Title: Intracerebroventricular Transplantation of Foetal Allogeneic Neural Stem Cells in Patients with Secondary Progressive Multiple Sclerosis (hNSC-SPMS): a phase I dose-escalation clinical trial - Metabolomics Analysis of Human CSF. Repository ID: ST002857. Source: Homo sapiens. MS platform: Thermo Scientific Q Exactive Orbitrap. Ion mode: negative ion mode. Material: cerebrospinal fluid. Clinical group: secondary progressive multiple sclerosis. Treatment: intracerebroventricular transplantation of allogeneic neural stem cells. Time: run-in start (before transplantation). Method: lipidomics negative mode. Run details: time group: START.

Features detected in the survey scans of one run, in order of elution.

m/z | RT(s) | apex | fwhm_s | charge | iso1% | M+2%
695.3126 | 144 | 6.7e5 | 3 | 1 | 33 | 10
389.2910 | 145 | 1.1e6 | 4 | 1 | 25 | -
222.6787 | 145 | 7.4e5 | 3 | - | - | -
205.1590 | 145 | 3.6e5 | 5 | 1 | 14 | -
238.6721 | 145 | 2.5e5 | 3 | - | - | -
135.0469 | 145 | 1.3e5 | 3 | - | - | -
224.0279 | 146 | 3.3e7 | 15 | - | - | -
313.0787 | 146 | 1.7e7 | 5 | - | - | -
241.0564 | 146 | 7.5e6 | 18 | - | - | -
314.0780 | 146 | 3.2e6 | 5 | - | - | -
315.0752 | 146 | 2.3e6 | 5 | 1 | 15 | 4
581.1406 | 146 | 1.3e6 | 4 | 1 | 51 | 34
241.0628 | 146 | 1.0e6 | 14 | - | - | -
571.1117 | 146 | 4.5e5 | 7 | 1 | 50 | 65
243.0533 | 146 | 2.8e5 | 18 | - | - | -
281.2489 | 146 | 2.7e5 | 7 | 1 | 20 | -
387.0612 | 146 | 2.3e5 | 15 | - | - | -
395.0688 | 146 | 1.8e5 | 4 | 1 | 28 | -
223.3757 | 146 | 8.0e5 | 4 | 1 | 17 | 11
635.0371 | 147 | 4.2e5 | 7 | 1 | 49 | 53
463.0593 | 147 | 7.2e5 | 5 | 1 | 38 | 25
283.0859 | 147 | 2.8e5 | 13 | - | - | -
663.0567 | 148 | 1.2e5 | 10 | - | - | -
166.0864 | 148 | 2.1e5 | 87 | - | - | -
227.2013 | 150 | 6.6e5 | 7 | 1 | 15 | -
523.0618 | 150 | 4.4e5 | 4 | 1 | 42 | -
269.2485 | 150 | 2.3e5 | 4 | - | - | -
225.0073 | 150 | 8.4e5 | 30 | - | - | -
567.0886 | 151 | 2.8e5 | 3 | 1 | 46 | 31
403.0922 | 151 | 6.2e6 | 10 | 1 | 31 | 17
331.0530 | 151 | 1.3e5 | 2 | - | - | -
865.2152 | 152 | 3.9e5 | 4 | 1 | 80 | 69
923.2403 | 153 | 2.2e7 | 5 | 1 | 84 | 75
743.1396 | 153 | 1.6e6 | 5 | 1 | 63 | 50
499.0902 | 153 | 1.2e6 | 5 | - | - | -
594.1234 | 153 | 1.2e6 | 5 | 1 | 59 | 29
815.1802 | 153 | 8.6e5 | 5 | - | - | -
816.1801 | 153 | 7.2e5 | 5 | 1 | 56 | 42
498.0932 | 153 | 6.3e5 | 5 | - | - | -
222.6774 | 153 | 5.4e5 | 6 | - | - | -
543.1211 | 153 | 5.2e5 | 6 | - | - | -
833.1889 | 153 | 3.7e5 | 5 | 1 | 50 | 53
612.1334 | 153 | 3.5e5 | 6 | - | - | -
683.1723 | 153 | 3.5e5 | 4 | 1 | 64 | -
529.1036 | 153 | 2.4e5 | 6 | 1 | 39 | -
524.1122 | 153 | 2.3e5 | 7 | 1 | 52 | -
905.2284 | 153 | 1.7e5 | 6 | - | - | -
551.1475 | 153 | 1.7e5 | 5 | - | - | -
358.9933 | 153 | 1.4e5 | 7 | - | - | -
461.3891 | 153 | 1.3e5 | 6 | - | - | -
223.0279 | 154 | 2.2e8 | 18 | - | - | -
239.0594 | 154 | 7.4e7 | 18 | 1 | 2 | -
225.0250 | 154 | 2.2e7 | 19 | 1 | 3 | 3
240.0587 | 154 | 9.3e6 | 18 | - | - | -
225.0310 | 154 | 2.9e6 | 14 | - | - | -
374.0451 | 154 | 1.1e6 | 28 | - | - | -
223.3767 | 154 | 9.8e5 | 6 | - | - | -
241.0391 | 154 | 7.3e5 | 18 | - | - | -
242.0555 | 154 | 6.0e5 | 18 | - | - | -
317.0369 | 154 | 4.9e5 | 7 | 1 | 30 | 14
460.0746 | 154 | 4.5e5 | 6 | - | - | -
222.6831 | 154 | 4.1e5 | 5 | - | - | -
431.0333 | 154 | 3.7e5 | 27 | - | - | -
361.2598 | 154 | 3.4e5 | 6 | 1 | 16 | -
239.4464 | 154 | 3.1e5 | 7 | - | - | -
438.8326 | 154 | 2.9e5 | 15 | - | - | -
525.0777 | 154 | 2.7e5 | 5 | - | - | -
597.0800 | 154 | 2.4e5 | 25 | - | - | -
321.0504 | 154 | 1.9e5 | 12 | - | - | -
343.0529 | 154 | 1.8e5 | 12 | - | - | -
520.1037 | 154 | 1.7e5 | 7 | - | - | -
221.0485 | 154 | 1.7e5 | 14 | - | - | -
393.0704 | 154 | 1.5e5 | 7 | - | - | -
243.0357 | 154 | 1.5e5 | 5 | - | - | -
238.6764 | 154 | 1.2e5 | 7 | - | - | -
375.0416 | 155 | 6.8e5 | 29 | - | - | -
301.0058 | 155 | 4.2e5 | 14 | 1 | 21 | -
707.0766 | 155 | 1.8e5 | 5 | - | - | -
226.0069 | 155 | 1.6e5 | 19 | - | - | -
228.9658 | 155 | 1.4e5 | 11 | - | - | -
735.0961 | 155 | 1.4e5 | 6 | - | - | -
283.2643 | 156 | 5.9e6 | 6 | 1 | 19 | -
655.1594 | 156 | 1.3e6 | 5 | 1 | 58 | 43
645.1303 | 156 | 4.2e5 | 3 | 1 | 42 | 57
135.0470 | 156 | 2.6e5 | 6 | - | - | -
746.3889 | 156 | 1.6e5 | 4 | - | - | -
745.3877 | 157 | 1.9e5 | 5 | - | - | -
475.1309 | 158 | 1.6e5 | 9 | - | - | -
447.0643 | 158 | 1.6e6 | 19 | 1 | 35 | 23
387.0974 | 158 | 8.7e5 | 6 | 1 | 32 | -
241.2169 | 158 | 3.3e5 | 18 | 1 | 19 | -
417.3230 | 158 | 1.6e5 | 3 | - | - | -
493.0690 | 159 | 2.2e5 | 6 | 1 | 44 | -
141.0157 | 159 | 1.3e5 | 21 | - | - | -
507.0850 | 159 | 5.4e5 | 7 | 1 | 36 | 19
699.0764 | 161 | 1.3e5 | 6 | - | - | -
449.0436 | 161 | 7.3e6 | 7 | 1 | 36 | 20
575.0700 | 161 | 8.5e5 | 6 | 1 | 42 | 66
602.0893 | 161 | 8.0e5 | 4 | 1 | 46 | 30
623.1263 | 161 | 2.2e5 | 4 | 1 | 52 | 41
135.0471 | 161 | 1.8e5 | 4 | - | - | -
437.0252 | 161 | 1.6e5 | 6 | - | - | -
893.1563 | 161 | 1.4e5 | 9 | 1 | 86 | 74
585.0994 | 161 | 1.3e5 | 6 | - | - | -
1003.2163 | 161 | 1.2e5 | 4 | - | - | -
333.1383 | 161 | 1.2e5 | 7 | - | - | -
509.0646 | 162 | 4.2e5 | 7 | 1 | 47 | 34
998.2589 | 162 | 1.5e5 | 12 | 1 | 81 | -
232.9241 | 162 | 1.3e5 | 11 | - | - | -
377.0038 | 163 | 1.2e6 | 7 | 1 | 33 | 21
347.0113 | 163 | 2.7e5 | 6 | 1 | 19 | -
589.0698 | 163 | 1.2e5 | 3 | - | - | -
274.9720 | 163 | 1.2e5 | 5 | - | - | -
695.3124 | 164 | 1.0e6 | 5 | 1 | 38 | -
304.9645 | 164 | 5.2e5 | 8 | - | - | -
1223.2734 | 164 | 2.5e5 | 3 | 1 | 113 | -
420.0517 | 164 | 1.6e5 | 5 | - | - | -
615.1307 | 164 | 1.5e5 | 9 | - | - | -
681.2963 | 164 | 1.2e5 | 10 | - | - | -
135.0470 | 164 | 2.5e5 | 3 | - | - | -
657.1360 | 164 | 1.6e5 | 3 | - | - | -
313.0787 | 165 | 3.0e7 | 24 | - | - | -
299.0439 | 165 | 2.8e6 | 18 | - | - | -
226.0239 | 165 | 2.0e6 | 6 | - | - | -
581.1404 | 165 | 1.3e6 | 10 | 1 | 55 | 37
151.0053 | 165 | 5.9e5 | 6 | - | - | -
729.1788 | 165 | 5.8e5 | 4 | - | - | -
571.1118 | 165 | 5.3e5 | 6 | 1 | 43 | 59
730.1786 | 165 | 4.8e5 | 4 | 1 | 59 | 32
357.0139 | 165 | 4.6e5 | 18 | 1 | 26 | 24
312.0986 | 165 | 4.1e5 | 6 | - | - | -
158.9745 | 165 | 3.5e5 | 49 | - | - | -
242.0608 | 165 | 2.6e5 | 4 | - | - | -
567.0887 | 165 | 2.5e5 | 10 | - | - | -
746.1685 | 165 | 2.2e5 | 4 | - | - | -
719.1497 | 165 | 1.9e5 | 4 | - | - | -
159.9465 | 165 | 1.8e5 | 15 | - | - | -
223.1224 | 165 | 1.7e5 | 6 | - | - | -
167.0438 | 165 | 1.5e5 | 4 | - | - | -
696.1674 | 165 | 1.5e5 | 7 | - | - | -
335.5749 | 165 | 1.5e5 | 5 | - | - | -
243.0598 | 165 | 1.3e5 | 4 | - | - | -
222.9373 | 165 | 1.3e5 | 6 | - | - | -
297.0472 | 165 | 2.1e7 | 18 | - | - | -
314.0780 | 165 | 5.6e6 | 24 | - | - | -
315.0752 | 165 | 4.0e6 | 24 | - | - | -
298.0462 | 165 | 3.9e6 | 17 | 1 | 9 | 10
311.0994 | 165 | 1.9e6 | 7 | - | - | -
223.3759 | 165 | 1.2e6 | 4 | 1 | 13 | -
222.6779 | 165 | 7.1e5 | 4 | - | - | -
300.0255 | 165 | 4.0e5 | 36 | - | - | -
239.4458 | 165 | 3.7e5 | 4 | - | - | -
395.0688 | 165 | 2.3e5 | 4 | - | - | -
238.6712 | 165 | 2.2e5 | 4 | - | - | -
206.9963 | 165 | 2.1e5 | 5 | - | - | -
449.0611 | 165 | 1.8e5 | 9 | - | - | -
537.1333 | 165 | 1.6e5 | 24 | - | - | -
222.9352 | 165 | 1.4e5 | 11 | - | - | -
301.0411 | 165 | 1.3e5 | 15 | - | - | -
255.2329 | 166 | 1.1e7 | 6 | 1 | 19 | 1
717.3569 | 166 | 4.2e5 | 6 | 1 | 64 | 28
582.0498 | 166 | 2.1e5 | 18 | - | - | -
337.2362 | 166 | 2.1e5 | 6 | - | - | -
602.0586 | 166 | 1.9e5 | 9 | - | - | -
432.0334 | 166 | 1.4e5 | 6 | - | - | -
659.0266 | 166 | 1.3e5 | 23 | - | - | -
389.2912 | 168 | 2.0e6 | 7 | 1 | 23 | -
463.0606 | 168 | 9.3e5 | 5 | 1 | 29 | 27
635.0368 | 168 | 7.7e5 | 5 | 1 | 52 | 70
662.0557 | 168 | 4.5e5 | 5 | 1 | 51 | 37
509.0100 | 168 | 3.7e5 | 6 | 1 | 43 | 51
759.0434 | 168 | 1.8e5 | 6 | 1 | 52 | -
158.9744 | 168 | 2.7e5 | 4 | - | - | -
311.2957 | 168 | 1.2e5 | 4 | - | - | -
523.0614 | 169 | 4.6e5 | 7 | - | - | -
281.2488 | 169 | 3.8e5 | 9 | - | - | -
433.0113 | 169 | 1.4e5 | 13 | - | - | -
301.0232 | 170 | 3.0e5 | 11 | - | - | -
748.1428 | 170 | 1.6e5 | 8 | - | - | -
983.2062 | 170 | 1.6e5 | 4 | 1 | 82 | 85
506.0508 | 170 | 1.4e5 | 14 | - | - | -
525.0598 | 170 | 1.2e5 | 26 | - | - | -
299.0266 | 171 | 2.0e6 | 37 | - | - | -
150.0080 | 171 | 7.0e5 | 4 | - | - | -
597.1001 | 171 | 4.3e5 | 4 | 1 | 38 | -
613.0755 | 171 | 1.3e5 | 17 | - | - | -
535.0986 | 171 | 4.6e5 | 4 | - | - | -
551.1474 | 172 | 1.5e5 | 12 | - | - | -
371.0661 | 173 | 4.0e6 | 12 | 1 | 29 | 20
460.0759 | 173 | 1.1e6 | 5 | - | - | -
431.1236 | 173 | 4.8e5 | 5 | - | - | -
1133.2237 | 173 | 4.7e5 | 6 | 1 | 89 | 98
747.1382 | 173 | 4.2e5 | 4 | - | - | -
339.0023 | 173 | 3.1e5 | 5 | - | - | -
359.0839 | 173 | 2.3e5 | 16 | - | - | -
269.2486 | 173 | 2.2e5 | 12 | - | - | -
598.0799 | 173 | 2.0e5 | 5 | - | - | -
449.0986 | 173 | 1.9e5 | 9 | 1 | 44 | -
583.0485 | 173 | 1.6e5 | 17 | - | - | -
461.1163 | 174 | 4.1e8 | 10 | 1 | 43 | 28
